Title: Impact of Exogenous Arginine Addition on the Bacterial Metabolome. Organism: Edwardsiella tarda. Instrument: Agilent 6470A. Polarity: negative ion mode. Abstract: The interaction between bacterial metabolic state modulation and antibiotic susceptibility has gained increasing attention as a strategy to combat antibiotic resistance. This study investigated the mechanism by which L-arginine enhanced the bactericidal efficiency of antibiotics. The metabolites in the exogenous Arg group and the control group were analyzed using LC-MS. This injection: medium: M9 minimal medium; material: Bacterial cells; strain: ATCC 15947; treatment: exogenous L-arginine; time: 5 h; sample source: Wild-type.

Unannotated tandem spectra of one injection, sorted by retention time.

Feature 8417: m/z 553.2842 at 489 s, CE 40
# m/z (Th)  INTENSITY
78.958  9
96.959  73
98.000  5
135.133  5
152.994  9
218.263  57
250.831  5
265.148  100
302.988  8
553.288  29

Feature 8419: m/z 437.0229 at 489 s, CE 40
# m/z (Th)  INTENSITY
78.958  9
164.927  7
219.096  25
239.201  100
240.205  42
268.236  7
269.212  12
376.990  4

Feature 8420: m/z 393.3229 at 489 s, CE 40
# m/z (Th)  INTENSITY
225.186  100
226.188  4

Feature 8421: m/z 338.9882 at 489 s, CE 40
# m/z (Th)  INTENSITY
96.959  31
171.101  77
174.878  24
180.905  23
224.815  29
224.837  36
271.227  31
278.986  36
298.992  41
318.989  37
334.297  23
338.990  100

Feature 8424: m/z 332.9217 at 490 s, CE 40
# m/z (Th)  INTENSITY
96.959  51
265.148  100

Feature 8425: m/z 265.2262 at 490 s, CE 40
# m/z (Th)  INTENSITY
96.959  100

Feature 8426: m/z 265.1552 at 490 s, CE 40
# m/z (Th)  INTENSITY
96.959  100

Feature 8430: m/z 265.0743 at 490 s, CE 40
# m/z (Th)  INTENSITY
96.959  100

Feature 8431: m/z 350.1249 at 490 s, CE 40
# m/z (Th)  INTENSITY
65.916  7
90.945  9
94.939  10
96.959  49
153.072  8
217.761  100
224.774  8
247.004  8
265.148  79
350.126  15

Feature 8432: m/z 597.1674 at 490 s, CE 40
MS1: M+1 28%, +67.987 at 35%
# m/z (Th)  INTENSITY
54.998  9
77.073  10
78.958  16
112.985  17
160.207  10
204.861  10
217.745  46
217.788  13
224.819  15
224.841  16
225.186  100
372.103  11
393.206  42
461.192  31
485.229  11

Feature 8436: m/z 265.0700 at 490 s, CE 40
# m/z (Th)  INTENSITY
96.959  100

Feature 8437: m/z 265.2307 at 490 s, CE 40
# m/z (Th)  INTENSITY
96.959  100
